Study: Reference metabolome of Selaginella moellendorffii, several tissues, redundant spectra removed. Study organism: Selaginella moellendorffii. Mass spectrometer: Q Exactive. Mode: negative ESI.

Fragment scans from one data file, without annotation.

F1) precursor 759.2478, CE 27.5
peak_mz = { 58.0409,71.0137,97.0291,123.0450,125.0605,126.0635,145.0292,147.0450,165.0555,166.0874,169.0504,191.0354,208.1093,209.1124,252.0989,253.0353,253.1023,506.1415,506.2063 };
abundance = { 3,3,2,20,7,1,3,2,100,3,2,1,11,4,19,30,10,5,1 };

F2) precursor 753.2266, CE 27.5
peak_mz = { 61.6954,87.7878,87.8530,116.9284,474.9409 };
abundance = { 3,3,3,100,4 };

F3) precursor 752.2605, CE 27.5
peak_mz = { 59.0136,59.9861,95.9771,96.9598,99.0577,120.0124,122.0610,129.0554,134.0608,152.0709,160.0402,164.0709,177.0670,201.0667,212.1080,216.2032,229.0974,240.0897,241.0984,255.1140,256.1213,331.1296,420.1227,448.8026,530.6625,752.2596 };
abundance = { 4,4,4,19,4,30,7,9,6,5,22,4,9,21,17,4,4,16,7,80,19,7,19,4,4,100 };

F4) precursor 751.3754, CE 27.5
peak_mz = { 101.0245,175.8362,293.2144,397.1342,670.7631,708.6870 };
abundance = { 61,47,100,75,49,49 };

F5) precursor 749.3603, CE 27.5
peak_mz = { 59.0138,89.0243,97.0655,291.1972,397.1359,561.3040 };
abundance = { 46,54,61,32,100,32 };

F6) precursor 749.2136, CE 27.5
peak_mz = { 62.0497,87.0088,96.9601,100.9336,116.9285,291.1966,446.0773,554.7150,564.1069,590.7751,683.1813,701.1868,749.2126 };
abundance = { 8,16,34,12,61,23,13,10,14,10,17,12,100 };

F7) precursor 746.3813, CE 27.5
peak_mz = { 91.0549,91.0808,96.0448,118.0660,147.0454,151.0769,158.0970,164.0712,200.1074,212.1438,232.0223,255.1867,269.1180,281.1180,446.2448,452.3168,606.3199,706.9421,746.3845 };
abundance = { 7,2,3,34,12,2,8,3,2,3,2,2,37,12,100,2,2,2,23 };

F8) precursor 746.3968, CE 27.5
peak_mz = { 130.0872,149.0972,193.0873,324.1817 };
abundance = { 100,2,3,51 };

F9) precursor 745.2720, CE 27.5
peak_mz = { 55.9493,59.0138,59.0637,112.9805,116.9279,165.0195,169.0308,174.8281,178.0281,180.8652,192.0434,193.0503,195.0662,321.9334,339.0869,519.1854,637.2305,697.2527,701.3318,745.2785 };
abundance = { 2,100,2,2,3,3,2,2,4,2,4,2,4,2,10,2,21,42,4,2 };

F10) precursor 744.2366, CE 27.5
peak_mz = { 61.9883 };
abundance = { 100 };

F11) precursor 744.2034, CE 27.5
peak_mz = { 78.9590,79.9574,96.9600,744.2138 };
abundance = { 2,2,100,2 };

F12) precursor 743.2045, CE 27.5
peak_mz = { 59.0139,71.0137,87.0086,101.0240,128.0344,141.0671,149.0607,161.0242,167.0469,176.0469,177.0558,178.0634,179.0714,181.0509,185.0572,191.0717,193.0866,206.0583,209.0821,247.0594,249.0764,251.0922,262.0495,265.0719,277.0716,295.0833,341.0874,401.1087 };
abundance = { 2,2,14,2,2,2,2,3,2,3,2,9,7,6,2,2,2,3,4,2,3,3,3,31,22,13,7,100 };

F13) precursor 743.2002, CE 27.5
peak_mz = { 73.0294,85.0292,87.0086,101.0244,113.0242,131.0349,161.0243,166.0267,179.0348,179.0712,181.0504,193.0514,194.0586,207.0657,209.0818,237.0763,249.0763,261.0772,265.0717,279.0869,325.0930,341.0866,401.1089 };
abundance = { 1,3,28,1,1,1,4,1,3,27,8,1,4,3,21,4,1,3,94,1,7,4,100 };

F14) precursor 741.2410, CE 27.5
peak_mz = { 66.9405,80.9414,166.0279,181.0507,203.0348,447.1293,480.1049,681.2190,704.3426 };
abundance = { 49,53,79,100,69,76,70,89,65 };

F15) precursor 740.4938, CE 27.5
peak_mz = { 61.9883,740.4937 };
abundance = { 100,25 };

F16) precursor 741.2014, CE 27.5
peak_mz = { 64.9355,71.0134,87.0087,103.9963,115.0033,121.0404,122.0246,129.0194,149.0718,161.0242,175.0513,179.0345,186.0723,193.0612,224.8213,237.0509,258.9383,260.2345,321.3002,341.0862,363.9357,503.1414 };
abundance = { 3,3,26,3,21,80,21,5,5,25,14,33,3,25,4,100,3,4,4,23,3,42 };

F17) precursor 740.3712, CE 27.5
peak_mz = { 61.9883,79.1094,173.1971,182.9178,261.2256 };
abundance = { 100,4,4,5,5 };

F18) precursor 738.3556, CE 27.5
peak_mz = { 57.0798,61.9883,117.8840,232.7455,249.2892,278.1000,287.8854 };
abundance = { 3,100,4,3,3,4,3 };

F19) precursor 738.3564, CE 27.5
peak_mz = { 59.0138,61.9883,71.0136,278.2210,399.1409,400.1436,678.3643 };
abundance = { 1,100,1,1,1,1,1 };

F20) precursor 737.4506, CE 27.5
peak_mz = { 59.0137,155.1037,179.1076,223.0978,304.3110,441.2032,499.3337 };
abundance = { 48,10,100,65,10,15,14 };

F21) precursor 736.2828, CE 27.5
peak_mz = { 59.0137,88.0079,89.0237,107.0277,122.1179,127.1583,156.0817,172.0765,174.0565,200.0719,202.0512,218.0811,262.0721,289.0737 };
abundance = { 2,1,1,1,1,1,9,25,2,24,56,2,100,1 };

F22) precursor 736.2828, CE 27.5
peak_mz = { 59.0137,88.0079,89.0237,107.0277,122.1179,127.1583,156.0817,172.0765,174.0565,200.0719,202.0512,218.0811,262.0721,289.0737 };
abundance = { 2,1,1,1,1,1,9,25,2,24,56,2,100,1 };

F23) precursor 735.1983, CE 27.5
peak_mz = { 110.0588,116.8606,116.9282,117.0430,173.0353,397.0137,532.0804,550.0895,735.1910 };
abundance = { 12,13,16,15,60,18,100,23,97 };

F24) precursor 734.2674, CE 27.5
peak_mz = { 59.0137,60.0648,80.0110,156.0818,158.0608,172.0769,173.0073,200.0718,202.0511,218.0821,242.1975,262.0720,427.1961,575.8370 };
abundance = { 2,1,1,9,2,23,2,24,53,2,1,100,5,1 };

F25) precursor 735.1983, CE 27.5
peak_mz = { 59.0137,87.9125,96.9603,96.9654,98.9559,116.9286,167.0245,167.0388,171.0522,173.0355,367.0050,368.0121,532.0802,550.0929,588.4879,699.1677,735.1983 };
abundance = { 8,6,52,7,12,7,7,7,6,31,11,8,71,34,9,10,100 };

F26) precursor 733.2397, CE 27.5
peak_mz = { 59.0137,71.0138,79.9573,87.0085,96.9600,129.0549,148.0403,150.0563,154.0513,161.0480,175.0509,176.0592,202.0871,203.0464,211.1332,216.0666,232.0850,233.0930,244.0981,245.0931,287.1035,305.1153,468.1779,605.2595,635.2719,703.2341,733.2319 };
abundance = { 3,1,1,1,100,1,5,1,1,9,14,1,3,4,1,1,4,12,23,1,4,1,7,5,22,1,8 };

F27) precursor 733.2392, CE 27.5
peak_mz = { 59.0138,79.9572,96.9599,148.0407,150.0558,161.0481,162.0560,175.0511,202.0880,203.0462,211.1343,216.0664,232.0853,233.0931,244.0982,245.0932,286.0954,287.1043,305.1126,370.1764,468.1779,605.2642,635.2728,733.2334 };
abundance = { 2,2,100,4,2,10,1,15,2,6,1,1,5,14,24,2,2,3,2,1,10,5,25,8 };

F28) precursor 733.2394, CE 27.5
peak_mz = { 59.0138,79.9573,96.9600,145.0870,148.0404,150.0554,161.0482,175.0509,187.0982,203.0462,232.0853,233.0929,244.0979,287.1042,468.1764,605.2655,635.2729,733.2374 };
abundance = { 4,2,100,5,3,1,6,8,2,3,2,7,13,1,7,3,14,8 };

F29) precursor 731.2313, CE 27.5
peak_mz = { 87.0086,107.0502,121.0296,133.0655,135.0450,149.0607,165.0561,177.0557,179.0349,195.0659,221.0452,239.0561,491.1659 };
abundance = { 1,11,1,4,1,23,2,26,56,5,1,100,3 };

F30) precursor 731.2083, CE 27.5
peak_mz = { 59.0137,71.0135,79.9573,89.0241,96.9600,101.0245,205.1235,266.7979,420.2765,589.2495,667.3030 };
abundance = { 2,1,2,1,100,2,1,1,1,6,1 };
